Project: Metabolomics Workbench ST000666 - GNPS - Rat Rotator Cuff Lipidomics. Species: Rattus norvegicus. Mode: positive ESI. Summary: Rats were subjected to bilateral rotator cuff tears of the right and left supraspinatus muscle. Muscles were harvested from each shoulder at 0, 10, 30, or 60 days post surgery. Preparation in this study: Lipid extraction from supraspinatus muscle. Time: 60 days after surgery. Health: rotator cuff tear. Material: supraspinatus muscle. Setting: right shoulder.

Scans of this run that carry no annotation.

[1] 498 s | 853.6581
184.0739;8%
659.5225;2%
670.5864;1%
794.5819;14%
823.7104;1%
837.6800;2%
841.7163;58%
853.6605;100%

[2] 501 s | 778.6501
355.2848;8%
381.3011;23%
383.3113;8%
479.3744;40%
505.3876;14%
549.4863;16%
577.5214;24%
603.5341;16%
651.6490;59%
654.5649;12%
669.5447;100%
669.6600;58%
718.4932;9%
778.6547;93%

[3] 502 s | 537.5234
57.0369;2%
57.0748;2%
71.0879;6%
85.1056;2%
155.1045;3%
195.0342;2%
467.3750;66%
467.4059;4%
537.5233;100%

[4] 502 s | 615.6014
313.2742;26%
314.2773;27%
341.3054;24%
342.3092;29%
467.3725;3%
537.5234;9%
579.5350;2%
580.5383;100%
598.5469;6%

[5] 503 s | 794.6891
197.0805;2%
235.0964;3%
264.2698;10%
577.5168;3%
614.6234;4%
628.5389;4%
632.6346;2%
653.5500;5%
728.5822;9%
733.5408;10%
769.5627;6%
769.6087;7%
771.6127;76%
794.6795;100%

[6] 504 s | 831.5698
184.0733;100%
185.0757;15%
195.0358;27%
533.4214;5%
650.6481;19%
651.6460;5%
668.6548;32%
669.6633;16%
689.6401;13%
771.6116;33%
794.5695;5%
794.6238;34%
794.6782;62%
829.7126;6%

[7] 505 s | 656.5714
313.2746;4%
339.2902;45%
341.3068;44%
367.3193;5%
381.3003;3%
382.3027;7%
383.3084;7%
384.3200;4%
385.3238;4%
551.4942;8%
605.5524;100%
623.5620;4%
640.5901;13%
656.5726;45%

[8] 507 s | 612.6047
264.2693;14%
265.2732;7%
266.2766;2%
605.5485;45%
605.6043;7%
606.5549;100%
612.6082;15%

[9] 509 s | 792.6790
184.0735;5%
467.3758;5%
491.3747;5%
493.3889;60%
519.4028;10%
577.5168;9%
603.5339;22%
651.5380;10%
670.6121;5%
721.5237;5%
721.6105;55%
766.5687;18%
766.6564;12%
792.6718;100%

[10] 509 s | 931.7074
493.3871;4%
601.5227;2%
602.5232;4%
614.4895;5%
615.5009;2%
616.5016;5%
668.6321;16%
721.6065;3%
772.6168;6%
792.6208;42%
851.6989;100%
878.7267;4%
896.7410;17%
931.7023;70%

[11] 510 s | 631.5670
252.2685;9%
262.2530;22%
263.2549;6%
264.2690;100%
265.2721;31%
280.2640;4%
282.2789;15%
283.2827;5%
575.5032;32%
600.6069;4%
601.6142;4%
612.6072;16%
613.6152;16%
631.5630;55%

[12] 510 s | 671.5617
264.2709;4%
339.2907;14%
341.3064;13%
365.3056;10%
367.3223;13%
369.3380;4%
612.6153;2%
630.6199;27%
631.5665;100%
648.6285;5%
649.5776;5%
666.6032;32%
671.5650;72%

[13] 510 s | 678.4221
339.2910;3%
341.3048;4%
365.3049;5%
367.3194;4%
618.1852;7%
630.6190;11%
631.5665;38%
666.6028;13%
670.6169;4%
671.5612;100%
671.6125;83%

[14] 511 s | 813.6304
184.0730;18%
197.0802;5%
493.3916;3%
494.3968;3%
520.4123;2%
604.5386;3%
652.5364;3%
685.5375;41%
711.5570;4%
729.5685;3%
781.6016;3%
793.6134;100%
795.6148;3%

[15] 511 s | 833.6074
59.0640;2%
184.0727;10%
685.5377;10%
711.5543;1%
781.6072;2%
793.6126;26%
793.6822;2%
795.6195;2%
795.6771;1%
801.5831;2%
813.5544;2%
813.6049;9%
813.6795;44%
833.6050;100%

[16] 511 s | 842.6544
184.0730;9%
195.0354;9%
685.5371;4%
759.5715;2%
793.6094;10%
793.6628;3%
801.5794;5%
813.6683;23%
833.1923;4%
833.6051;100%
833.6984;26%
842.6540;7%

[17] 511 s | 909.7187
613.4774;3%
711.5529;3%
729.5588;3%
793.6147;14%
811.6244;3%
833.6031;10%
833.7072;2%
842.6685;4%
842.7165;6%
851.6987;3%
869.6808;79%
909.7164;100%

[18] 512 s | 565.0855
195.0356;25%
268.9488;2%
310.9968;5%
329.0073;12%
353.0427;2%
371.0547;100%
407.3163;29%
565.0815;6%

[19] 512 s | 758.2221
221.0841;3%
281.0507;11%
299.0610;5%
341.0175;5%
355.0704;5%
415.0365;5%
429.0885;8%
429.3009;2%
503.1078;13%
601.5183;3%
623.5050;3%
711.5557;94%
758.2225;100%

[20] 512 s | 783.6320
184.0729;16%
185.0759;2%
281.0508;10%
299.0611;16%
341.0190;6%
344.9788;2%
355.0722;7%
359.0267;9%
415.0357;9%
429.0872;10%
503.1090;14%
711.5552;35%
758.2234;100%
758.5788;4%

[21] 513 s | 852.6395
184.0730;28%
669.6382;2%
688.6327;3%
711.6295;11%
793.6302;6%
829.7186;100%
852.6334;4%

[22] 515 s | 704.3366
239.2367;2%
341.2695;3%
341.3077;2%
355.2847;9%
369.3013;71%
383.3173;27%
397.3297;8%
523.4705;7%
537.4877;37%
551.5035;23%
565.5308;3%
607.5630;3%
642.4309;2%
642.5691;100%

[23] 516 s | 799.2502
217.0172;52%
393.0361;3%
411.0467;100%
435.3484;5%
437.3617;3%
587.0569;15%
605.0748;36%
651.5337;4%
739.5916;3%
747.6258;33%
756.5571;14%
756.6162;54%
781.0790;7%
799.2482;12%

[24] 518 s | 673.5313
369.2988;6%
381.3000;2%
383.3168;3%
395.3159;10%
397.3328;3%
409.3322;4%
549.4885;5%
563.5048;12%
577.5199;6%
591.5366;1%
650.6439;8%
668.5842;29%
668.6525;10%
673.5392;100%

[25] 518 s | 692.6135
337.2741;3%
395.3510;4%
563.5040;2%
577.5164;7%
632.1693;2%
657.5842;17%
668.5827;5%
668.6580;2%
673.5404;100%
673.6320;10%
675.5960;3%

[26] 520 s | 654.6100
311.2507;2%
339.2910;42%
341.3064;4%
353.2801;2%
353.3069;5%
355.2874;3%
355.3205;38%
381.2997;12%
381.3338;2%
383.3172;4%
549.4818;7%
577.5233;2%
619.5645;100%
637.5862;5%

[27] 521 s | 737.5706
263.2373;1%
395.3158;5%
397.3316;16%
407.3160;3%
409.3303;3%
421.3306;19%
423.3500;1%
575.5021;26%
579.5325;6%
589.5186;6%
603.5346;1%
694.5991;25%
694.6803;6%
737.5701;100%

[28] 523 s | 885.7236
383.3155;3%
409.3315;9%
433.3336;5%
575.5014;5%
599.5057;3%
605.4789;5%
618.6208;3%
627.5370;11%
629.4790;12%
662.5429;5%
699.5551;33%
715.5917;3%
732.6145;57%
885.7222;100%

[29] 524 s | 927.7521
59.0634;2%
293.2113;4%
575.5054;14%
601.5181;3%
603.4616;2%
603.5352;5%
605.4785;13%
605.5464;2%
629.4782;30%
867.7124;3%
885.7225;8%
902.7474;58%
910.7278;1%
927.7575;100%

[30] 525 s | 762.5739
59.0628;2%
184.0730;17%
311.2353;2%
411.3473;45%
455.3164;9%
483.3475;5%
623.5060;6%
651.5328;11%
739.5904;5%
756.6138;100%

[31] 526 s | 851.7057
493.3893;3%
495.4059;3%
521.4206;2%
577.5165;2%
578.5233;2%
599.4999;2%
605.5495;2%
653.5485;2%
668.6323;2%
756.6146;2%
762.5813;15%
792.6229;3%
794.6426;24%
851.7117;100%

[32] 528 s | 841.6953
184.0708;3%
547.4703;8%
561.4465;4%
577.5167;4%
587.4752;4%
601.5162;5%
613.4833;8%
720.6074;10%
723.6226;100%
725.5695;27%
725.6298;38%
783.5654;3%
823.7271;4%
841.6917;86%

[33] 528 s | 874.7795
547.4725;10%
575.5053;26%
577.5219;23%
601.5184;25%
613.4837;5%
689.6401;9%
720.6174;5%
723.6245;37%
725.5703;11%
725.6299;18%
823.7155;5%
839.7144;10%
841.6927;73%
874.7828;100%

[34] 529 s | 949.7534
59.0630;2%
293.2100;3%
575.5009;4%
600.5072;2%
601.5173;12%
627.4614;2%
629.4769;18%
631.4916;15%
874.7311;3%
874.7849;4%
893.7228;6%
911.7247;3%
928.7578;100%

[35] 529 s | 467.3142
85.1046;2%
147.1161;17%
161.1301;2%
163.1463;5%
181.0863;8%
195.0368;3%
197.0819;73%
217.0838;3%
217.1950;21%
221.1150;8%
449.3113;8%
467.3141;100%

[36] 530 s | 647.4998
313.2716;9%
341.3046;24%
369.3363;9%
573.4871;100%
607.5678;94%
642.6015;10%
647.5044;98%

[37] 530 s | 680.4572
313.2763;3%
341.3061;13%
369.3365;3%
573.4875;50%
607.5638;43%
607.6105;3%
642.5959;6%
642.6339;3%
647.5021;100%
647.5561;37%
662.6420;2%

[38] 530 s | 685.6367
383.3126;19%
384.3182;39%
385.3219;39%
386.3242;23%
410.3336;50%
411.3372;72%
412.3413;44%
573.4882;30%
578.5233;17%
579.5259;41%
580.5284;100%
607.5646;30%
647.5020;63%
647.5577;20%

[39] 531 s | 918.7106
184.0732;16%
843.7336;100%

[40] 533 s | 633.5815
252.2684;10%
253.2723;7%
264.2694;100%
265.2728;74%
282.2794;16%
283.2830;12%
337.2756;4%
369.3943;4%
599.5062;18%
603.6285;10%
607.5692;4%
615.6276;39%
623.5038;46%
631.6380;5%

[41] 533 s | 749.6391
59.0638;20%
290.9336;1%
409.3319;4%
411.3501;1%
471.3457;2%
575.5017;2%
577.5219;2%
599.5035;15%
603.5348;9%
708.6202;2%
727.5695;7%
744.5849;5%
744.6272;1%
749.6401;100%

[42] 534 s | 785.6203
184.0732;7%
463.3776;4%
464.3796;4%
488.3857;2%
598.4890;2%
599.5061;7%
603.5340;4%
727.5650;4%
744.6071;3%
749.5425;10%
749.6397;100%
768.6255;3%

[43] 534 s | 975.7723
59.0632;5%
599.5013;3%
600.5054;3%
602.5249;4%
617.5066;2%
744.4727;2%
749.5458;2%
749.6412;17%
768.6199;2%
785.6002;11%
785.6449;13%
899.7436;100%
972.7350;4%

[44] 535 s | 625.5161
163.1486;1%
263.2369;1%
264.2679;7%
293.2101;2%
345.2800;1%
603.5347;15%
605.4777;11%
605.5419;4%
614.1805;2%
614.4836;4%
614.5078;1%
614.6224;7%
623.5440;1%
625.5186;100%

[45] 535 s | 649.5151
252.2694;8%
264.2697;83%
282.2806;12%
348.1801;3%
368.3904;3%
442.2971;6%
443.2972;7%
593.4046;4%
602.6222;3%
614.6268;13%
625.5173;3%
632.4966;5%
632.6348;100%
647.4147;4%

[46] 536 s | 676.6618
264.2685;8%
398.3353;3%
399.3393;3%
553.5094;3%
616.1752;17%
632.6334;10%
640.6370;3%
650.4733;3%
658.6483;20%
672.6261;100%
676.6570;4%

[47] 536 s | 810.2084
184.0732;5%
411.3451;7%
603.5336;3%
616.1779;85%
625.5142;3%
672.6263;5%
713.5706;100%
732.5575;8%
732.6112;25%
810.2065;100%

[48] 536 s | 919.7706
59.0639;2%
411.3481;2%
557.1608;3%
616.1776;57%
713.5646;27%
732.5659;1%
732.6130;6%
810.2043;44%
810.6007;5%
919.7631;100%

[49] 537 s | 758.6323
184.0732;37%
407.3158;3%
411.3472;6%
437.3635;4%
457.3306;4%
485.3599;2%
597.4869;4%
653.5497;3%
739.5848;100%
741.6055;3%

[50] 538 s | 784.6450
184.0733;28%
437.3635;3%
457.3321;3%
463.3784;11%
465.3944;5%
485.3618;3%
487.3793;4%
597.4871;5%
599.5060;4%
623.5012;4%
739.5861;10%
758.5712;100%
767.6196;6%
784.6393;82%

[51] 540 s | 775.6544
407.3152;23%
409.3334;6%
435.3499;12%
437.3629;29%
461.3666;7%
547.4711;13%
573.4936;6%
575.4995;7%
601.5189;13%
629.5498;33%
647.4578;6%
717.6054;6%
734.6298;100%
775.6498;27%

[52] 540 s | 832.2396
221.0854;4%
281.0513;5%
355.0704;24%
407.3156;6%
429.0878;4%
437.3618;8%
503.1075;3%
547.4728;5%
601.5168;4%
629.5476;12%
734.6294;39%
775.5801;9%
775.6543;18%
832.2399;100%

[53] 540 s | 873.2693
59.0631;3%
184.0725;3%
563.4640;4%
575.5037;10%
587.4686;9%
589.4856;3%
601.5160;4%
611.4633;6%
615.4994;4%
832.2380;9%
843.7071;5%
860.7291;22%
867.7073;100%
873.2686;32%

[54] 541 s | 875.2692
184.0742;5%
573.4840;5%
575.5012;13%
587.4699;7%
599.4965;6%
601.5337;5%
832.2342;7%
860.6899;5%
860.7390;18%
867.7047;100%
872.7144;32%
873.2670;36%
873.7196;7%
875.2654;34%

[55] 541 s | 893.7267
277.2159;2%
599.5012;5%
601.5206;4%
611.4653;4%
613.4808;14%
615.4985;2%
793.6102;5%
867.7069;5%
873.2598;3%
874.7800;2%
875.2650;3%
883.6979;21%
883.7556;5%
893.7206;100%

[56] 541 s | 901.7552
59.0631;3%
599.5057;3%
601.5164;3%
602.5261;2%
611.4641;2%
613.4806;12%
883.6984;6%
893.7206;67%
901.7611;100%

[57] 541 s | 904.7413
293.2111;3%
577.5156;10%
601.5184;3%
602.5276;3%
603.5321;4%
605.4762;9%
605.5521;3%
613.4842;4%
631.4915;17%
869.7190;4%
883.6965;3%
887.7286;5%
893.7201;33%
901.7627;100%

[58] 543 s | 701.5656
395.3180;11%
397.3303;38%
409.3331;17%
411.3473;3%
423.3495;33%
577.5180;35%
581.5278;2%
591.5352;24%
605.5556;5%
646.6525;12%
678.6807;6%
686.6466;8%
696.6122;100%
701.5674;44%

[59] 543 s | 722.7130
407.3162;14%
409.3317;10%
421.3322;5%
423.3472;100%
425.3626;27%
435.3462;5%
449.3636;12%
575.5045;12%
589.5190;8%
603.5345;66%
617.5506;19%
696.6143;11%
701.5706;15%
722.7097;21%

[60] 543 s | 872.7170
184.0729;18%
463.3788;7%
465.3936;2%
489.3939;4%
573.4861;11%
575.5021;5%
599.5003;5%
601.5229;3%
627.5338;2%
722.6288;4%
743.6187;3%
760.6256;58%
855.7238;3%
872.7137;100%

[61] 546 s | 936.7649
589.4834;4%
591.4957;6%
599.5042;6%
601.5164;4%
613.4852;5%
615.4985;9%
623.5027;6%
637.4843;5%
639.4977;4%
893.7241;6%
901.7278;5%
910.7361;54%
919.7391;12%
936.7567;100%

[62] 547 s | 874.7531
439.3776;10%
561.4904;8%
575.5026;15%
577.5188;9%
601.5181;16%
615.4961;9%
627.5354;6%
748.6447;9%
784.5873;19%
784.6454;34%
825.6832;25%
856.7518;4%
857.7227;7%
874.7646;100%

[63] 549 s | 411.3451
217.0182;100%
411.3469;52%

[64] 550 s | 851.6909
409.3332;8%
411.3465;32%
437.3637;44%
439.3785;6%
549.4871;8%
551.4949;3%
552.5080;4%
577.5179;60%
578.5260;6%
605.5522;15%
710.6317;12%
725.5427;5%
725.6407;46%
851.7021;100%

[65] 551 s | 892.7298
573.4901;15%
574.4933;22%
575.5012;49%
576.5086;41%
577.5128;21%
599.5008;18%
600.5079;40%
601.5173;23%
602.5221;22%
603.5356;18%
856.7491;100%
857.7512;89%
869.7230;70%
875.7625;26%

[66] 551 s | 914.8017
575.5037;12%
599.5042;24%
601.5157;26%
602.5222;16%
603.5284;15%
604.5367;8%
614.4882;12%
615.4945;28%
616.5007;17%
617.5121;49%
879.7434;32%
892.7095;17%
897.7484;61%
901.7645;100%

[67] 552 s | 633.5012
277.2170;6%
293.2100;6%
437.3642;8%
577.5166;100%
613.4820;75%
633.5093;34%

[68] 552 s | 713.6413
293.2113;11%
410.3361;15%
411.3389;20%
412.3452;17%
413.3511;13%
414.3546;7%
577.5179;82%
580.5307;6%
607.5571;11%
608.5592;26%
613.4824;65%
633.5088;47%
633.5834;8%
713.6404;100%

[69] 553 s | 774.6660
409.3304;6%
437.3615;16%
439.3806;15%
463.3779;23%
477.3925;8%
575.5010;45%
599.4949;5%
601.5143;7%
603.5334;12%
631.5690;10%
736.6438;18%
751.5707;5%
751.6550;100%
774.6596;80%

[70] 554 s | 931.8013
59.0631;3%
277.2160;3%
601.5206;9%
603.5317;1%
613.4835;13%
615.4977;11%
895.7380;47%
931.8015;100%

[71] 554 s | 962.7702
601.5166;5%
613.4823;4%
615.4990;5%
617.5131;5%
649.5170;4%
663.4982;4%
665.5141;2%
768.6152;3%
895.7357;20%
927.7510;3%
931.8043;100%
945.7565;7%
962.7771;64%

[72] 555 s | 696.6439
217.0187;10%
293.2105;3%
313.2755;3%
411.0447;8%
463.3810;3%
491.4156;4%
575.5047;44%
579.5359;39%
581.5385;3%
605.4709;12%
605.4894;6%
605.5464;100%
661.6178;15%
696.6497;10%

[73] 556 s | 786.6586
184.0724;11%
465.3919;6%
467.4100;4%
489.3935;2%
513.3923;4%
521.4554;2%
573.4874;2%
575.5022;4%
597.4865;2%
599.5035;2%
741.6016;42%
769.6379;3%
777.6735;27%
786.6505;100%

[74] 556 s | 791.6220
184.0735;11%
465.3954;5%
467.4060;5%
489.4024;2%
513.3906;4%
521.4529;4%
575.5032;5%
599.5059;3%
741.6002;19%
769.6396;5%
777.6697;14%
786.6406;100%
791.6163;38%

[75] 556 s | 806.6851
184.0723;25%
465.3936;5%
547.4692;5%
549.4883;21%
575.5032;31%
577.5179;35%
603.5405;15%
741.6011;22%
777.6752;16%
786.5995;60%
786.6524;60%
791.6201;100%
791.6933;10%
806.6874;88%

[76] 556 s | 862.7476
549.4864;11%
551.5030;8%
563.4667;8%
565.4806;4%
575.5034;9%
577.5179;11%
589.4828;33%
591.4963;10%
617.5122;6%
791.6183;5%
806.5681;11%
806.6805;8%
845.7234;16%
862.7441;100%

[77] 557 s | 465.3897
69.0730;5%
135.1141;6%
197.0860;3%
239.2409;7%
465.3948;100%

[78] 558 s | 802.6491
435.3490;5%
463.3773;40%
465.3948;57%
467.4079;13%
489.3941;33%
491.4113;17%
517.4272;6%
547.4718;10%
573.4858;31%
575.5004;39%
601.5192;43%
629.5490;7%
745.6235;8%
762.6611;100%

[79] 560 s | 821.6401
465.3942;3%
467.4109;6%
491.4091;11%
513.3956;3%
515.4089;3%
539.4108;9%
547.4745;8%
573.4830;3%
575.5042;6%
625.5206;10%
793.6334;39%
795.6495;8%
812.6052;9%
812.6767;100%

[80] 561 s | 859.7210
277.2167;9%
549.4836;2%
551.5028;25%
589.4834;51%
599.5054;6%
600.5074;12%
601.5205;5%
602.5238;10%
603.5255;3%
821.6614;2%
838.6914;15%
845.7211;100%

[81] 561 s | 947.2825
59.0630;4%
429.0897;3%
575.5137;4%
576.5013;4%
793.6218;3%
821.6389;2%
876.7710;2%
893.7217;48%
894.7305;2%
905.7841;32%
906.2596;26%
911.2686;4%
911.7285;100%
947.2885;52%

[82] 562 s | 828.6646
489.3938;25%
491.4109;51%
493.4265;12%
515.4081;5%
517.4254;11%
547.4701;12%
571.4716;6%
573.4903;14%
575.5057;11%
599.5029;29%
601.5203;42%
771.6475;13%
788.6754;100%
811.6488;5%

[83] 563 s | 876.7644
563.5030;10%
575.5029;10%
576.5049;5%
577.5157;23%
578.5203;4%
579.5294;4%
589.4841;4%
591.4983;4%
602.5227;4%
603.5190;24%
617.5137;8%
829.7027;53%
859.7417;10%
876.7729;100%

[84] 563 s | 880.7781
549.4881;8%
563.5034;16%
575.5012;8%
577.5184;50%
579.5302;7%
581.4762;10%
589.5135;13%
603.5180;19%
607.4916;35%
617.5121;7%
829.7012;8%
859.7387;9%
863.6746;19%
876.7637;100%

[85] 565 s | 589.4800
197.0809;40%
217.1957;3%
231.1005;2%
237.1113;3%
277.2162;5%
285.2604;2%
395.0737;6%
517.3680;5%
535.3788;96%
589.4820;100%

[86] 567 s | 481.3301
169.0866;3%
195.1035;3%
197.0805;63%
211.0931;4%
237.1120;7%
263.1296;3%
417.2831;3%
435.2924;6%
441.2991;13%
449.2993;7%
467.3158;100%
467.4052;14%
467.4459;4%
481.3285;29%

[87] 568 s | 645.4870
149.1341;2%
197.0812;36%
237.1126;3%
481.3297;2%
509.3617;5%
523.3806;8%
573.4312;2%
591.4309;10%
591.4982;71%
613.4621;2%
627.4760;2%
645.4871;100%

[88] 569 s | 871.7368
494.4300;4%
518.4308;4%
544.4457;2%
574.4902;5%
575.5017;3%
576.5049;3%
577.5181;5%
589.4826;5%
600.5070;3%
615.4972;10%
626.5229;3%
798.6674;6%
815.6968;49%
871.7307;100%

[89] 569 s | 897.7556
277.2166;4%
577.5173;1%
589.4858;1%
601.5187;2%
603.5349;9%
613.4828;8%
615.4994;15%
617.5142;6%
641.5129;1%
815.6956;4%
871.7284;18%
894.9094;1%
897.7483;100%

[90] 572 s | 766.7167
465.3913;11%
466.3972;18%
467.4067;36%
468.4139;58%
469.4167;49%
491.4103;23%
492.4137;72%
493.4175;74%
521.4479;11%
549.4792;11%
575.5040;14%
576.5072;57%
577.5105;100%
605.5431;19%

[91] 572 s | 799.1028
217.0180;27%
411.0468;53%
491.4092;81%
493.4261;100%
519.4420;88%
545.4556;12%
547.4729;35%
549.4922;8%
573.4877;50%
577.5214;8%
601.5195;97%
605.0734;19%
773.6656;9%
790.6935;55%
